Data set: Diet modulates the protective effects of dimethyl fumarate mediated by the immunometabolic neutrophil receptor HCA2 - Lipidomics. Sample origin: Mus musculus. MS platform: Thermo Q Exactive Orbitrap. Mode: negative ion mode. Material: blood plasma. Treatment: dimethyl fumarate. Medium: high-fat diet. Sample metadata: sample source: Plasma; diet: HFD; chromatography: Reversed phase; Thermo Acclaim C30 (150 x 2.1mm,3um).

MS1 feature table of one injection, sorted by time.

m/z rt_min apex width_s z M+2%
724.874 5.86 6.4e4 88 - -
265.148 5.86 6.0e4 7 - -
670.902 5.86 5.6e4 58 - -
632.925 5.86 4.8e4 9 - -
413.223 5.86 4.5e4 7 - -
624.426 5.93 4.8e5 13 1 -
564.405 5.93 4.4e5 13 1 6
692.414 5.93 7.2e4 13 - -
576.473 5.93 5.5e4 34 - -
760.402 5.93 5.2e4 11 - -
828.390 5.93 4.2e4 11 1 -
971.629 5.96 6.1e4 9 1 -
593.407 5.96 3.5e4 9 - -
1368.767 6.02 1.9e5 14 1 28
597.451 6.02 4.0e4 52 - -
575.470 6.05 1.5e5 55 - -
490.358 6.07 7.6e4 8 1 -
602.448 6.07 7.3e4 13 1 -
573.454 6.10 2.3e5 11 1 -
536.389 6.10 9.6e4 14 1 -
595.436 6.10 6.9e4 11 1 -
572.437 6.10 5.9e4 11 - -
655.424 6.10 5.9e4 8 1 -
866.558 6.10 3.4e4 25 - -
590.447 6.13 3.4e5 9 1 5
560.436 6.13 3.2e5 9 1 6
780.547 6.18 1.9e5 9 1 14
842.557 6.18 1.4e5 14 1 -
746.500 6.18 6.5e4 15 1 -
841.504 6.18 5.2e4 12 1 20
786.510 6.18 4.3e4 21 1 -
848.535 6.18 3.8e4 7 1 -
705.520 6.24 7.8e4 11 1 -
479.357 6.24 5.1e4 15 - -
645.499 6.24 4.9e4 11 1 -
578.870 6.24 3.7e4 67 - -
604.463 6.28 5.4e5 11 1 6
1339.706 6.28 5.1e4 8 1 -
1004.190 6.28 4.2e4 10 - -
762.509 6.30 1.5e5 11 1 17
1394.780 6.30 6.9e4 21 1 39
750.537 6.34 1.1e5 9 1 -
465.395 6.34 4.5e4 11 1 -
769.552 6.36 6.7e4 17 1 -
704.533 6.36 5.1e4 7 - -
1135.708 6.36 4.8e4 13 1 38
920.465 6.36 3.8e4 11 - -
1534.850 6.39 1.3e5 10 1 42
911.462 6.39 1.2e5 10 2 -
919.460 6.39 5.2e4 16 2 -
903.967 6.41 8.5e4 9 2 -
637.433 6.41 6.1e4 10 - -
1356.765 6.43 4.6e5 10 1 33
1119.716 6.43 3.6e5 9 1 34
817.504 6.43 2.4e5 12 1 -
1424.750 6.43 1.1e5 9 1 -
1182.713 6.43 6.9e4 6 - -
586.452 6.43 6.8e4 19 - -
1470.811 6.46 2.3e5 10 1 41
735.531 6.46 1.7e5 9 1 -
1133.693 6.46 1.1e5 9 1 -
1539.802 6.46 4.8e4 9 - -
818.557 6.46 3.8e4 24 - -
1337.719 6.46 3.8e4 13 - -
803.518 6.46 3.8e4 8 - -
903.465 6.49 1.8e5 13 - -
616.462 6.49 1.7e5 11 1 -
925.523 6.49 1.3e5 10 1 -
782.499 6.49 1.0e5 13 1 -
675.508 6.49 9.5e4 10 - -
829.489 6.49 6.8e4 9 - -
1269.732 6.49 6.6e4 10 1 -
553.424 6.49 5.3e4 9 - -
555.463 6.49 4.4e4 19 - -
876.481 6.49 4.2e4 10 - -
854.499 6.51 2.8e5 10 - -
642.439 6.51 2.6e5 9 1 -
531.442 6.51 1.6e5 17 1 -
1388.791 6.51 1.5e5 10 1 36
738.508 6.51 1.3e5 10 1 -
778.415 6.51 1.2e5 10 - -
577.451 6.51 9.4e4 9 - -
982.378 6.51 8.8e4 9 - -
666.842 6.51 5.2e4 9 - -
731.536 6.51 4.7e4 15 - -
749.546 6.51 4.6e4 7 - -
914.390 6.53 1.4e5 5 - -
710.427 6.53 1.2e5 9 - -
846.402 6.53 1.2e5 9 1 -
659.430 6.53 1.0e5 9 - -
547.958 6.53 8.0e4 24 - -
1050.364 6.53 7.2e4 10 - -
1323.711 6.53 4.6e4 9 - -
844.569 6.53 4.1e4 14 - -
527.409 6.53 3.9e4 19 - -
565.126 6.53 3.8e4 14 - -
844.514 6.53 3.6e4 11 - -
680.856 6.53 3.4e4 17 - -
842.556 6.56 1.3e5 16 - -
632.410 6.56 3.9e4 9 - -
612.467 6.58 5.0e4 8 - -
316.948 6.58 3.4e4 12 - -
857.518 6.60 1.1e5 16 1 -
505.427 6.60 7.9e4 24 - -
636.462 6.60 6.2e4 10 - -
793.504 6.62 3.0e5 15 1 13
855.504 6.62 2.6e5 14 - -
638.441 6.62 1.2e5 14 - -
578.420 6.62 1.0e5 10 1 -
929.479 6.62 4.0e4 7 - -
761.546 6.65 3.4e5 11 1 12
905.520 6.65 1.3e5 9 1 -
872.546 6.65 1.2e5 12 1 26
701.524 6.65 1.2e5 11 1 -
474.362 6.65 8.0e4 9 1 -
829.534 6.65 6.2e4 9 1 -
867.520 6.65 4.7e4 12 - -
897.522 6.65 4.6e4 9 1 -
861.490 6.65 4.4e4 14 1 -
965.509 6.65 3.8e4 11 1 -
520.377 6.67 6.1e4 11 1 -
686.466 6.67 4.3e4 12 - -
812.523 6.67 4.0e4 8 1 -
846.530 6.70 7.9e4 15 1 -
1305.754 6.72 1.5e5 10 1 26
610.446 6.72 5.7e4 14 1 -
1259.748 6.72 5.6e4 10 1 -
550.425 6.72 5.1e4 17 1 -
1373.742 6.72 4.6e4 10 1 -
548.409 6.72 3.5e4 11 - -
1444.796 6.76 1.5e5 10 1 76
551.409 6.76 1.1e5 17 1 -
772.514 6.76 8.4e4 15 1 -
901.545 6.76 3.6e4 13 1 -
529.426 6.78 3.3e5 18 1 -
1321.692 6.78 3.8e4 8 1 -
830.499 6.81 5.5e5 11 1 24
852.481 6.81 1.3e5 10 1 -
920.468 6.81 8.7e4 11 1 17
988.455 6.81 5.8e4 10 1 -
1056.443 6.81 5.2e4 8 1 -
922.562 6.81 3.8e4 13 1 -
769.503 6.83 2.3e5 11 1 15
868.571 6.83 5.1e4 20 1 -
837.490 6.83 3.7e4 11 - -
621.437 6.83 3.5e4 6 - -
796.517 6.83 3.4e4 40 - -
522.392 6.86 1.0e5 10 1 -
1458.810 6.86 8.0e4 11 1 42
1183.692 6.86 5.0e4 13 1 -
952.515 6.86 3.7e4 10 - -
847.593 6.86 3.4e4 8 - -
446.376 6.89 1.6e5 16 1 -
732.461 6.89 4.4e4 12 - -
493.372 6.89 4.0e4 17 - -
816.540 6.91 2.8e5 16 - -
1059.471 6.91 1.3e5 13 1 -
1532.831 6.91 1.2e5 10 1 38
815.629 6.91 7.5e4 12 1 -
884.530 6.91 7.5e4 24 - -
818.498 6.91 7.3e4 16 1 -
1263.431 6.91 6.1e4 6 1 -
1049.440 6.91 4.3e4 6 - -
787.522 6.95 4.2e5 13 - -
855.509 6.95 2.9e5 13 1 -
843.518 6.95 2.3e5 13 - -
604.461 6.95 2.2e5 11 1 -
923.497 6.95 2.0e5 12 1 -
991.484 6.95 1.8e5 10 1 -
1195.446 6.95 6.3e4 10 1 -
911.506 6.95 4.6e4 6 - -
686.521 6.95 4.4e4 8 - -
868.515 6.95 4.2e4 12 - -
981.454 6.95 3.9e4 6 - -
801.538 6.95 3.7e4 12 - -
937.513 6.95 3.4e4 8 - -
1472.828 6.97 4.4e5 13 1 -
1516.836 6.97 2.7e5 12 1 35
762.507 6.97 1.3e5 11 1 -
1127.458 6.97 1.1e5 12 1 -
890.517 6.97 1.0e5 14 1 -
958.505 6.97 9.3e4 10 - -
1026.492 6.97 5.9e4 11 - -
763.561 6.97 3.8e4 8 - -
832.538 7.00 3.4e5 11 1 14
900.525 7.00 1.2e5 11 - -
968.512 7.00 1.0e5 9 - -
806.497 7.03 2.2e5 13 1 19
739.511 7.03 2.1e5 29 - -
592.434 7.03 1.2e5 13 - -
877.857 7.03 1.1e5 11 - -
1191.769 7.05 4.2e5 13 1 39
916.532 7.05 4.2e5 16 1 -
1574.739 7.05 4.0e5 8 1 49
1371.280 7.05 3.6e5 8 - -
969.609 7.05 3.6e5 13 1 -
1254.765 7.05 3.0e5 10 1 33
1405.774 7.05 2.8e5 8 - -
1439.268 7.05 2.7e5 8 - -
1034.534 7.05 2.4e5 13 1 -
1189.754 7.05 2.2e5 13 1 -
984.519 7.05 2.0e5 18 1 -
1642.728 7.05 1.9e5 11 - -
652.455 7.05 1.8e5 16 1 -
1052.506 7.05 1.6e5 20 1 -
1102.521 7.05 1.5e5 13 - -
722.497 7.05 1.4e5 14 1 -
1227.747 7.05 1.3e5 8 1 -
1170.510 7.05 1.0e5 11 - -
1452.782 7.05 9.6e4 11 - -
792.537 7.05 4.4e4 13 - -
618.476 7.10 5.3e5 11 1 -
966.546 7.10 4.6e5 11 1 -
788.524 7.10 4.3e5 21 1 -
689.523 7.10 3.0e5 11 1 -
838.538 7.10 2.0e5 13 - -
1131.749 7.10 1.6e5 10 1 -
1354.782 7.10 1.6e5 10 1 -
505.425 7.10 1.0e5 13 - -
885.521 7.10 9.8e4 12 - -
378.153 7.10 6.3e4 22 - -
311.201 7.10 4.5e4 20 - -
1017.499 7.13 5.3e5 15 1 12
1085.486 7.13 4.0e5 15 1 -
819.518 7.13 2.4e5 15 1 -
1514.087 7.13 2.0e5 9 1 -
2072.326 7.13 1.9e5 10 - -
817.540 7.13 1.8e5 23 - -
1650.063 7.13 1.7e5 7 1 -
1582.071 7.13 1.7e5 7 1 -
803.507 7.13 1.7e5 11 - -
842.555 7.13 1.6e5 21 1 23
891.480 7.13 1.5e5 11 - -
735.521 7.13 1.3e5 13 1 -
1027.455 7.13 1.2e5 11 - -
1011.481 7.13 1.0e5 9 - -
1718.050 7.13 9.8e4 9 - -
1034.487 7.13 9.0e4 11 - -
872.544 7.13 8.9e4 15 1 -
959.467 7.13 8.8e4 11 - -
993.539 7.13 7.7e4 12 - -
1188.483 7.13 7.6e4 19 - -
1075.456 7.13 7.5e4 13 - -
787.557 7.13 5.9e4 17 - -
532.445 7.13 4.7e4 32 - -
857.560 7.13 4.2e4 16 - -
1446.100 7.18 1.7e5 9 1 -
759.565 7.18 1.4e5 9 - -
789.575 7.18 1.3e5 11 - -
871.496 7.18 1.2e5 9 - -
762.539 7.18 1.2e5 13 - -
1120.493 7.18 1.1e5 22 1 -
895.540 7.18 9.6e4 11 - -
939.483 7.18 9.0e4 13 1 -
963.527 7.18 8.9e4 11 - -
580.442 7.18 8.9e4 58 - -
686.477 7.18 8.0e4 9 - -
1007.471 7.18 7.7e4 11 - -
845.478 7.18 5.7e4 22 - -
919.551 7.18 5.5e4 12 - -
559.463 7.18 4.9e4 20 - -
1474.825 7.21 6.7e5 11 1 29
794.498 7.21 3.2e5 15 1 17
1153.474 7.21 2.6e5 15 1 -
1543.817 7.21 1.2e5 8 - -
1303.675 7.21 1.0e5 8 - -
763.560 7.21 8.9e4 8 - -
1222.460 7.21 7.9e4 16 - -
1099.501 7.21 7.3e4 12 - -
1289.446 7.21 7.1e4 14 - -
630.477 7.21 3.6e4 11 - -
1151.705 7.25 6.2e5 10 1 25
844.513 7.25 2.2e5 12 - -
748.513 7.25 1.8e5 16 1 -
1236.689 7.25 8.6e4 10 - -
1357.435 7.25 7.3e4 8 - -
738.507 7.27 5.0e5 13 - -
1396.793 7.27 2.7e5 13 1 34
934.504 7.27 2.3e5 13 1 -
1127.706 7.27 1.5e5 9 1 -
1081.698 7.27 1.3e5 9 1 -
1219.690 7.27 1.2e5 9 1 -
588.897 7.27 6.5e4 22 - -
1206.456 7.27 6.1e4 7 - -
394.890 7.27 5.9e4 35 - -
1464.787 7.27 5.6e4 7 - -
866.515 7.31 3.2e5 13 1 15
1002.492 7.31 1.7e5 13 1 -
1070.479 7.31 1.2e5 11 1 -
1287.742 7.31 9.3e4 11 1 -
656.884 7.31 3.8e4 9 - -
856.514 7.34 1.5e5 11 - -
831.502 7.34 1.2e5 6 - -
1138.468 7.34 1.1e5 11 - -
520.909 7.34 8.4e4 9 - -
873.671 7.34 7.7e4 21 - -
852.566 7.34 4.6e4 7 - -
818.555 7.36 4.1e5 14 1 20
760.491 7.36 3.1e5 11 1 -
810.507 7.36 1.7e5 11 1 -
832.510 7.36 1.3e5 19 - -
845.532 7.36 1.3e5 12 1 -
1300.456 7.36 1.1e5 15 - -
758.532 7.36 7.8e4 8 - -
1160.526 7.36 6.6e4 14 - -
864.531 7.40 2.2e5 10 1 -
1927.053 7.40 1.3e5 14 1 -
778.513 7.40 1.2e5 10 - -
1024.548 7.40 1.1e5 10 1 -
1977.062 7.40 1.0e5 9 - -
886.543 7.40 8.1e4 12 - -
1662.065 7.40 7.9e4 18 - -
788.430 7.40 7.7e4 7 - -
1191.535 7.40 6.5e4 9 - -
847.654 7.40 3.8e4 13 - -
1096.493 7.44 3.8e5 15 1 23
1722.090 7.44 2.8e5 12 1 -
1654.105 7.44 2.7e5 11 1 -
1088.476 7.44 2.7e5 10 1 34
1604.087 7.44 2.6e5 11 1 -
1214.497 7.44 2.6e5 14 1 29
1790.080 7.44 2.5e5 15 1 56
1156.462 7.44 2.5e5 9 1 30
1858.064 7.44 2.3e5 11 1 46
1672.074 7.44 2.3e5 11 1 -
1020.489 7.44 2.0e5 12 1 49
888.576 7.44 2.0e5 15 1 -
1460.824 7.44 1.9e5 11 1 36
1704.122 7.44 1.9e5 9 1 69
579.439 7.44 1.8e5 52 - -
868.570 7.44 1.7e5 15 1 -
1840.090 7.44 1.7e5 9 1 -
1232.469 7.44 1.5e5 12 1 -
720.443 7.44 1.5e5 12 - -
1038.461 7.44 1.5e5 15 - -
918.585 7.44 1.4e5 10 1 -
970.475 7.44 1.3e5 17 - -
1106.447 7.44 1.2e5 15 1 -
1224.452 7.44 1.1e5 14 - -
1994.033 7.44 1.1e5 9 - -
956.564 7.44 1.0e5 12 1 -
1292.436 7.44 9.9e4 14 - -
1174.437 7.44 8.7e4 17 1 -
1136.481 7.44 7.9e4 12 - -
1054.561 7.44 7.6e4 11 - -
1095.507 7.44 7.3e4 11 - -
975.532 7.44 6.5e4 19 - -
2062.018 7.44 5.7e4 9 1 -
1092.538 7.44 5.6e4 12 - -
1204.467 7.44 5.3e4 10 - -
409.310 7.44 4.0e4 35 - -
1028.506 7.46 5.9e5 17 1 23
771.565 7.46 5.8e5 15 1 14
1146.509 7.46 4.9e5 17 1 20
558.460 7.46 3.9e5 56 - -
910.503 7.46 3.9e5 13 1 -
1164.481 7.46 3.8e5 15 1 -
1282.482 7.46 2.1e5 14 1 -
1218.744 7.46 2.0e5 9 1 -
1740.063 7.46 2.0e5 11 1 -
978.490 7.46 1.9e5 11 1 -
932.518 7.46 1.8e5 12 - -
1422.807 7.46 1.7e5 9 - -
1772.105 7.46 1.5e5 9 1 61
838.558 7.46 1.5e5 32 1 -
891.550 7.46 1.4e5 14 - -
1000.506 7.46 1.4e5 15 1 -
1555.079 7.46 1.3e5 9 - -
1808.050 7.46 1.2e5 14 1 -
1350.470 7.46 1.2e5 14 1 -
770.498 7.46 1.1e5 13 - -
1876.039 7.46 1.1e5 9 1 -
1027.523 7.46 1.1e5 12 - -
1068.492 7.46 1.0e5 14 1 -
1368.445 7.46 8.8e4 10 - -
1086.467 7.46 8.4e4 13 1 -
1944.034 7.46 7.4e4 15 - -
1042.524 7.46 7.1e4 12 - -
1758.037 7.46 6.4e4 11 - -
1242.421 7.46 4.8e4 14 - -
842.515 7.50 4.6e5 13 1 -
598.236 7.50 2.5e5 9 - -
711.544 7.50 2.0e5 11 - -
1046.477 7.50 1.4e5 11 - -
820.513 7.55 4.9e5 16 1 -
1540.811 7.55 4.7e5 9 1 39
1608.797 7.55 1.9e5 9 1 -
901.544 7.55 1.5e5 11 - -
696.541 7.55 1.1e5 19 - -
632.492 7.59 3.7e5 12 - -
1372.792 7.59 1.7e5 10 - -
765.576 7.62 6.6e5 14 1 -
1004.505 7.62 6.3e5 17 1 32
1072.494 7.62 3.6e5 17 1 -
1760.053 7.62 2.3e5 20 1 -
1580.088 7.62 2.2e5 14 1 -
705.555 7.62 2.2e5 14 - -
1014.462 7.62 1.7e5 19 - -
1766.077 7.62 1.3e5 11 - -
533.457 7.62 1.1e5 20 - -
